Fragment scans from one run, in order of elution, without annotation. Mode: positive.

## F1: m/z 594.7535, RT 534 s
strong (>30%): 115.0801 117.0948 175.1363 313.2040 331.2085 349.1877 389.2507 407.2273 447.2919 505.3323 506.3310 523.3076 563.3764 581.3516

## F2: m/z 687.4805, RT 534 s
strong (>30%): 87.0491 89.0663 99.0854 115.0803 117.0958 133.0906 144.0794 175.1379 177.1159 447.2944 563.3715 579.3726 629.4184 685.4609

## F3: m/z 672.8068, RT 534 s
strong (>30%): 670.4571 670.9598
medium (5-30%): 89.0653 99.0848 117.0951 133.0907 177.1145 667.4237 669.4474 669.9556
weak (<5%): 175.1371 233.1772 435.2609 651.4263

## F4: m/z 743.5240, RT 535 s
strong (>30%): 117.0955 157.1083 157.1244 175.1364 186.1273 233.1774 389.2531 447.2945 477.3026 505.3377 563.3762 621.4208 679.4567 737.5037

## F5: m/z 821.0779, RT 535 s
strong (>30%): 99.0847 103.0439 115.0789 117.0953 157.1061 157.1250 175.1360 186.1263 233.1782 389.2529 447.2919 505.3369 695.4211 811.5068

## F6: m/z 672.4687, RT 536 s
strong (>30%): 670.4570 670.9597
medium (5-30%): 89.0653 99.0854 117.0957 133.0902 157.1258 175.1344 233.1791 447.2914 477.3048 505.3346 669.4509 669.9498

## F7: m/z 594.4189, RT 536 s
strong (>30%): 117.0946 133.0896 175.1366 331.2099 349.1877 371.2444 389.2490 447.2922 476.3025 505.3371 563.3692 581.3506 591.3783 592.3817

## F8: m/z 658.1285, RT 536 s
strong (>30%): 115.0798 117.0944 133.0908 175.1373 177.1149 233.1780 447.2958 505.3365
medium (5-30%): 87.0493 89.0656 99.0853 157.1264 389.2569 563.3776

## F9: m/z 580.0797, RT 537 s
strong (>30%): 87.0482 115.0787 117.0959 175.1362 299.1450 313.2009 331.2113 371.2442 389.2514 447.2932 483.3065 505.3379 537.3283 563.3795

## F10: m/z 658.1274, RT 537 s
strong (>30%): 89.0649 99.0850 115.0790 117.0945 133.0907 157.1270 175.1372 177.1150 233.1762 389.2561 447.2926 505.3376 563.3748 655.4310

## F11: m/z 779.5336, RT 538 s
strong (>30%): 99.0836 103.0437 115.0797 117.0958 157.1072 157.1254 175.1359 186.1278 233.1769 389.2545 447.2954 505.3386 665.4071 723.4489

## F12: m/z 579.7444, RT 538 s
strong (>30%): 117.0952 175.1371 299.1397 313.2012 331.2087 363.2021 389.2485 447.2949 454.2843 505.3296 537.3337 563.3729 576.7039
medium (5-30%): 419.2181

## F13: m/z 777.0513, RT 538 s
strong (>30%): 99.0851 103.0428 115.0796 117.0946 157.1255 175.1362 233.1783 389.2497 447.2929 505.3338 607.3704 665.4100
medium (5-30%): 157.1085 161.0840

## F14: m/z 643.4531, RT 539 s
strong (>30%): 89.0649 117.0957 133.0903 175.1365 233.1775 389.2523 447.2953 505.3362
medium (5-30%): 99.0852 115.0800 157.1254 433.2702 563.3765 640.4152

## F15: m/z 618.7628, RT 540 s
strong (>30%): 117.0954 175.1363 389.2555 447.2954 505.3374 615.4042 615.7391 616.0772
medium (5-30%): 103.0440 133.0876 157.1266 233.1768 363.1624 616.4124

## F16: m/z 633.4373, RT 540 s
strong (>30%): 630.0812 630.4150 630.7490
medium (5-30%): 115.0811 117.0953 133.0897 175.1370 389.2478 447.2939 505.3305 563.3839 581.3145 631.0872 631.4163

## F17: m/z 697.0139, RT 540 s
strong (>30%): 115.0792 117.0947 157.1262 175.1366 186.1282 233.1778 331.2118 389.2533 447.2939 505.3353 563.3765 621.4205 679.4599
medium (5-30%): 313.2005

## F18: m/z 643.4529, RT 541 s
strong (>30%): 87.0477 99.0859 115.0790 117.0950 133.0899 157.1258 175.1373 177.1165 233.1778 389.2531 447.2943 505.3326 621.4183 640.4130

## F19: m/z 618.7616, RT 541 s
strong (>30%): 615.4046 615.7391 616.0713
medium (5-30%): 99.0852 117.0941 133.0901 175.1369 313.1996 363.1626 389.2527 447.2930 505.3365 563.3788 616.4078

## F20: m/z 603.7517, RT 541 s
strong (>30%): 87.0493 103.0433 117.0951 175.1365 313.1980 331.2102 389.2501 447.2933 505.3327 519.3195 563.3768 600.7321 601.0626 601.4017

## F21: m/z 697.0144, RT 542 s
strong (>30%): 99.0851 117.0945 157.1262 175.1362 233.1779 389.2531 447.2947 505.3353 563.3762 621.4209 679.4606 693.4536 693.7914 694.1215

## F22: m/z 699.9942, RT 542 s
strong (>30%): 117.0947 157.1083 175.1361 186.1281 233.1775 331.2124 389.2521 447.2938 505.3373 563.3761 621.4186 679.4611 698.1128 698.4528

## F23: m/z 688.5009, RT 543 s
strong (>30%): 115.0803 117.0954 133.0913 157.1259 175.1374 389.2513 447.2944 505.3346 563.3763
medium (5-30%): 87.0487 99.0847 233.1779 621.4224 686.4513

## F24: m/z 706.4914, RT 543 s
strong (>30%): 87.0490 89.0643 99.0849 115.0805 117.0962 133.0900 157.1258 175.1366 177.1160 233.1786 449.2714 670.4580
medium (5-30%): 144.0812 653.4095

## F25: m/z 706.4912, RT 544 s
strong (>30%): 89.0649 117.0958 133.0901 157.1256 175.1353 670.4540
medium (5-30%): 99.0849 108.0910 115.0791 144.0800 166.0947 177.1163 233.1775 393.2111

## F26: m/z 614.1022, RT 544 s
strong (>30%): 117.0957 133.0905 175.1360 177.1167 233.1774 313.1995 349.1891 355.0735 389.2513 447.2899 505.3333 563.3771 611.3943 611.8932

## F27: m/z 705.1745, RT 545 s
strong (>30%): 87.0492 89.0644 117.0954 133.0880 144.0802 175.1368 177.1157 233.1788
medium (5-30%): 115.0784 157.1241 393.2094 447.2916 468.3019 623.4050

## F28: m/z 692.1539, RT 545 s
strong (>30%): 89.0640 99.0850 117.0957 133.0897 175.1370 177.1159 233.1767 389.2514 447.2949
medium (5-30%): 87.0487 115.0795 157.1260 505.3351 679.4608

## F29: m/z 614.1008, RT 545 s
strong (>30%): 117.0952 133.0896 175.1358 177.1152 313.2012 331.2066 355.0723 389.2486 447.2941 505.3315 523.3130 563.3746 581.3518 611.3878

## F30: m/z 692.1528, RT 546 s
strong (>30%): 89.0647 99.0844 115.0795 117.0955 133.0898 144.0805 175.1367 177.1177 233.1788 447.2850
medium (5-30%): 87.0493 157.1242 389.2526 563.3719

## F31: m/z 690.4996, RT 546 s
strong (>30%): 89.0647 99.0858 117.0954 133.0901 157.1254 175.1368 447.2953 688.4449
medium (5-30%): 115.0793 144.0804 177.1156 233.1762 389.2515 535.3465

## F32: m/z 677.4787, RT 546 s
strong (>30%): 89.0648 99.0850 115.0801 117.0952 133.0908 157.1242 175.1379 233.1782 674.4390
medium (5-30%): 87.0483 177.1159 403.2466 435.2554 447.2877

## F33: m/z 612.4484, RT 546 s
strong (>30%): 87.0490 117.0955 175.1359 331.2127 349.1862 355.0721 389.2524 447.2895 505.3370 563.3725 581.3582 610.0652 610.4001 610.7354

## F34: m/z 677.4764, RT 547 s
strong (>30%): 89.0646 99.0848 115.0798 117.0953 133.0896 157.1278 175.1359 177.1169 447.2933
medium (5-30%): 87.0494 103.0440 233.1771 449.2719 477.3008

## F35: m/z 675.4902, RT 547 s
strong (>30%): 87.0492 89.0644 99.0848 115.0807 117.0945 133.0900 157.1264 175.1363 177.1154 233.1770 535.3493 593.3820 653.4052 673.4252

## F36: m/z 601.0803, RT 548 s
strong (>30%): 89.0647 117.0948 175.1358 313.2014 331.2106 363.2036 389.2542 447.2946 454.2874 505.3347 563.3788 595.3673 598.3938
medium (5-30%): 305.1623

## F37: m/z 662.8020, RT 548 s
strong (>30%): 87.0492 89.0650 99.0855 115.0794 117.0952 133.0893 157.1270 175.1360 233.1766 447.2886 563.3736 659.4337 659.7008 659.7686

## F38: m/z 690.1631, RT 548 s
strong (>30%): 87.0497 99.0849 117.0954 133.0909 157.1261 175.1348 177.1151 233.1782 389.2506 447.2926 505.3339 563.3779 688.1083 688.4425

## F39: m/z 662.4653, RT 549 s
strong (>30%): 89.0648 117.0955 133.0894 157.1272 175.1372 177.1157 389.2524 447.2911 505.3245 579.3710 593.3920 659.4435 659.6971
medium (5-30%): 477.3020

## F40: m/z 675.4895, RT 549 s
strong (>30%): 89.0638 99.0858 117.0951 133.0894 157.1254 175.1355 389.2513 447.2911 505.3323
medium (5-30%): 87.0498 115.0808 177.1162 655.3899 673.4392

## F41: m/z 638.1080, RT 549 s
strong (>30%): 87.0492 99.0836 103.0444 117.0942 133.0891 175.1352 233.1783 389.2539 447.2943 505.3318 634.7565 635.0872 635.4205
medium (5-30%): 157.1270

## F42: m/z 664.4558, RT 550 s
strong (>30%): 87.0500 89.0649 99.0850 117.0946 133.0896 157.1262 175.1368 177.1164 233.1780 389.2491 447.2899 505.3337 563.3760 579.3689

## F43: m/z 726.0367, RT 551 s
strong (>30%): 117.0952 175.1367 186.1278 233.1774 389.2523 447.2941 505.3356 563.3753 621.4183
medium (5-30%): 99.0847 157.1263 331.2090 679.4586 723.1406

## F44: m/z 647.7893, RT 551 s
strong (>30%): 89.0633 115.0795 117.0948 133.0906 175.1358 233.1756 505.3354 644.7551
medium (5-30%): 99.0865 389.2524 391.2313 447.2981 563.3763 645.0865

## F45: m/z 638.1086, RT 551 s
strong (>30%): 634.7534 635.0871 635.4230
medium (5-30%): 87.0495 99.0845 117.0953 133.0896 157.1268 175.1364 233.1764 389.2515 447.2933 505.3372 635.7538

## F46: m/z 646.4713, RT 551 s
strong (>30%): 87.0499 89.0640 115.0793 117.0942 133.0905 175.1359 177.1157 233.1773 389.2517 393.2090 447.2923 505.3346 643.4086 644.7524

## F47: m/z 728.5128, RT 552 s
strong (>30%): 117.0950 157.1073 157.1252 175.1359 186.1280 233.1782 389.2531 447.2939 505.3371 563.3759 621.4202 679.4639
medium (5-30%): 115.0793 331.2122

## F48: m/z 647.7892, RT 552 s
strong (>30%): 89.0642 99.0861 117.0956 133.0901 157.1262 175.1366 233.1765 389.2515 393.2126 447.2950 505.3366 563.3782 644.7565
medium (5-30%): 87.0496

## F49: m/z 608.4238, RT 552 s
strong (>30%): 87.0495 117.0958 175.1365 233.1751 331.2097 333.1548 389.2498 447.2952 449.2393 505.3389 563.3782 565.3231 605.4050 605.7318

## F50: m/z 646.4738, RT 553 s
strong (>30%): 89.0646 99.0862 115.0804 117.0951 133.0903 157.1262 175.1371 233.1786 389.2518 447.2926 505.3350 563.3758 625.3824 644.0852

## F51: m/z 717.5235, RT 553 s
strong (>30%): 99.0847 115.0809 117.0955 157.1259 175.1362 233.1781 389.2541 447.2927 505.3364 563.3773 621.4185
medium (5-30%): 133.0907 679.4647 713.8072

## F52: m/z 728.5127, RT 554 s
strong (>30%): 99.0854 117.0951 157.1258 175.1368 186.1283 233.1780 389.2529 447.2961 505.3344 563.3768 621.4205 679.4607
medium (5-30%): 133.0891 331.2117

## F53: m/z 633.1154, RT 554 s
strong (>30%): 87.0494 115.0803 117.0953 133.0907 157.1256 175.1370 177.1160 233.1782 389.2540 447.2914 476.2965 505.3397 563.3776 621.4174

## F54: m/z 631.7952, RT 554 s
strong (>30%): 89.0652 115.0796 117.0950 133.0907 157.1270 175.1354 233.1775 313.2013 349.1862 389.2499 447.2906 505.3301 563.3765 629.4056

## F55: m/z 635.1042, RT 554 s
strong (>30%): 115.0796 117.0952 133.0892 157.1258 175.1370 313.2007 349.1849 389.2530 447.2932 505.3305 563.3723 621.4118 632.1565 632.4096

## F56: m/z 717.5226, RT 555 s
strong (>30%): 87.0485 99.0850 115.0789 117.0960 157.1265 175.1367 233.1783 389.2512 447.2952 505.3403 563.3779 679.4595 713.8066 714.1434

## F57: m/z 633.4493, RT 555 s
strong (>30%): 87.0488 99.0847 115.0784 117.0958 133.0910 157.1259 175.1359 349.1837 389.2525 447.2918 505.3306 563.3702 621.4167 631.9081

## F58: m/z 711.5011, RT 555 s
strong (>30%): 89.0646 99.0848 115.0793 117.0949 133.0906 157.1260 175.1368 177.1173 233.1765
medium (5-30%): 349.1873 419.2657 609.3871 681.4351 708.4597

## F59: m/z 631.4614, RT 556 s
strong (>30%): 117.0950 133.0910 175.1376 233.1774 349.1863 389.2502 407.2278 447.2916 505.3330 563.3727 564.3793 621.4133 629.4096 629.7421

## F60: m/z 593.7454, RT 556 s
strong (>30%): 99.0867 117.0957 175.1361 313.2014 331.2164 389.2514 405.2135 447.2853 505.3383 506.3396 590.7265 591.0641 591.3931 591.7317

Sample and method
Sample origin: Mus musculus
MS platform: impact
Sample: extract: 50% methanol; health: healthy; method: LC-MS C18 positive ESI, maXis Impact; infection phase: post; material: feces; time: day 90 post-infection; treatment: uninfected control; latitude and longitude as deposited: 32.84 N, 117.26 W
